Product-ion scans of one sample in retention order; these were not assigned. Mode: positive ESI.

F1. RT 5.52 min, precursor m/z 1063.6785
strong (>30%): 369.2116 468.2812 469.2706 482.2959 553.3337 554.3268 567.3510 568.3365
medium (5-30%): 256.1291 483.2855

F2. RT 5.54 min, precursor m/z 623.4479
strong (>30%): 477.9883 540.0049 558.0156
medium (5-30%): 211.1454 324.2269 393.9696 413.9745 415.9707 455.9854 475.9955

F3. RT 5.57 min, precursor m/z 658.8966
strong (>30%): 257.1130 268.1655 353.2173 370.1963 455.2486
medium (5-30%): 211.1458 324.2268 342.2019 369.2120 409.2791

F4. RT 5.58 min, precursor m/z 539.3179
strong (>30%): 242.1134 355.1968
medium (5-30%): 101.0762 114.0589 183.1507 211.1457 214.1196 243.1162 256.1289 270.1453

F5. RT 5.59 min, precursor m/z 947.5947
strong (>30%): 242.1138 355.1962 454.2646 539.3173
medium (5-30%): 256.1299 324.2272 356.2000 409.2812 455.2663 540.3191

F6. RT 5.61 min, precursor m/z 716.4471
strong (>30%): 201.1607 271.1286 355.1958 369.2124 384.2114 409.2781 469.2628
medium (5-30%): 242.1130 370.1983 440.2478

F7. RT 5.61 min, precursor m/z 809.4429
strong (>30%): 242.1136 256.1301 257.1131 355.1969 356.1822 369.2121 370.1963 440.2503 441.2373
medium (5-30%): 455.2475

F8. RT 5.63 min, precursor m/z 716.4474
strong (>30%): 256.1295 257.1133 271.1293 355.1971 369.2124 370.1972 384.2118 440.2485 455.2486 469.2636

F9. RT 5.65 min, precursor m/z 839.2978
strong (>30%): 431.1419
medium (5-30%): 337.1510 432.1451 433.1403
weak (<5%): 241.0077 271.1285 338.1543 363.0805 384.1463 384.2121

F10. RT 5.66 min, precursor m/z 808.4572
strong (>30%): 256.1294 355.1964 440.2478
medium (5-30%): 257.1157 271.1282 356.1951 369.2133 370.1986 441.2484 455.2489

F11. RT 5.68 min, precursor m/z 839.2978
strong (>30%): 270.1444 271.1288 384.2135 431.1422 469.2617
medium (5-30%): 256.1297 341.1793 383.2274 426.2333 432.1472

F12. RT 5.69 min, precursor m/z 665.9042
strong (>30%): 271.1289 384.2121 469.2653
medium (5-30%): 211.1452 268.1659 284.1614 324.2281 353.2177 369.2127 385.2154

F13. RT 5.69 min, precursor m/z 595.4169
strong (>30%): 183.1512 211.1454 324.2277 409.2794
medium (5-30%): 187.1461 212.1473 255.1716 310.2119 325.2296 410.2828

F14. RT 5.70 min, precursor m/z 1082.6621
strong (>30%): 1082.6635
medium (5-30%): 211.1443 639.3513
weak (<5%): 337.2695 370.2111 483.2860 567.3456 568.3364 569.3362 795.4323

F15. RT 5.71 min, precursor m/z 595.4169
strong (>30%): 183.1508 197.1299 201.1607 211.1452 310.2120 324.2280
medium (5-30%): 169.1362 311.2138 395.2637 409.2800

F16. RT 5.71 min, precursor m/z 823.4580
strong (>30%): 257.1134 271.1289 370.1970 455.2492
medium (5-30%): 284.1600 342.2026 369.2125 371.1990 384.2124 456.2523

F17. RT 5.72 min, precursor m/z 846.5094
strong (>30%): 296.1955 327.1651 381.2483 412.2180 426.2331 612.4070 613.4095 625.3316 626.4238 639.3463

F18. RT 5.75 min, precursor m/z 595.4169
strong (>30%): 197.1295 211.1451 242.1144 310.2124 395.2630
medium (5-30%): 169.1359 183.1505 201.1613 215.1765 324.2268

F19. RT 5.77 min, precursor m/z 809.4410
strong (>30%): 257.1133 356.1804 441.2327
medium (5-30%): 258.1175 284.1595 328.1844 357.1847 369.2112 370.1980 442.2367

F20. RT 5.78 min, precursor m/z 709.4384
strong (>30%): 257.1131 284.1598 356.1812 369.2124 370.1981 395.2643 441.2338 455.2498
medium (5-30%): 201.1613 310.2120

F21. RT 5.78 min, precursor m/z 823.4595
strong (>30%): 256.1294 257.1138 270.1450 369.2120 370.1970 454.2649 455.2516
medium (5-30%): 271.1298 284.1600 371.2010

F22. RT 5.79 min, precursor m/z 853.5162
strong (>30%): 341.1810 381.2478 426.2339 612.4070 653.3636
medium (5-30%): 296.1972 427.2373 613.4085 626.4252 724.3992

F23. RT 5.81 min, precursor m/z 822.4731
strong (>30%): 256.1292 369.2124 454.2648
medium (5-30%): 257.1274 284.1614 341.2173 370.2097 455.2635
weak (<5%): 128.0744 271.1295

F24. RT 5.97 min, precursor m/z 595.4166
strong (>30%): 169.1359 197.1298 201.1608 211.1449 310.2121 324.2265 395.2643
medium (5-30%): 183.1513 270.1451 311.2144

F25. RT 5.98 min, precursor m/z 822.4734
strong (>30%): 256.1294 369.2121 454.2646
medium (5-30%): 128.0738 257.1197 284.1603 341.2179 370.2073 455.2603
weak (<5%): 371.2067

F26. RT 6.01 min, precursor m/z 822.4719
strong (>30%): 256.1299 257.1159 270.1447 271.1291 369.2122 370.1988 383.2278 384.2137 454.2650 455.2530

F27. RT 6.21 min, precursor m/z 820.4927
strong (>30%): 270.1442 383.2270 468.2796
medium (5-30%): 142.0896 256.1291 268.1651 271.1439 369.2122 384.2273 469.2794

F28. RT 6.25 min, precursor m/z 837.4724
strong (>30%): 271.1287 384.2118 469.2647
medium (5-30%): 142.0893 272.1315 284.1601 356.2169 369.2118 385.2147 470.2672

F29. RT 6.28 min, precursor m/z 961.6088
strong (>30%): 256.1293 369.2124 468.2811 553.3331
medium (5-30%): 257.1332 324.2282 370.2147 409.2792 469.2825 554.3360

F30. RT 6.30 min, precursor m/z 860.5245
strong (>30%): 355.1963 381.2484 440.2487 612.4072 613.4101 667.3776
medium (5-30%): 256.1294 626.4225 738.4147 823.4678

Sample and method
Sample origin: Trachymyrmex septentrionalis fungus garden with Trichoderma
MS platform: impact
This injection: material: fungus garden; treatment: Trichoderma sp. JKS1884; extract: dichloromethane-methanol 2:1
Project: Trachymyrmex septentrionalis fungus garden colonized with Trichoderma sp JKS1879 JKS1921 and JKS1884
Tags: Fungus garden, Trichoderma
MassIVE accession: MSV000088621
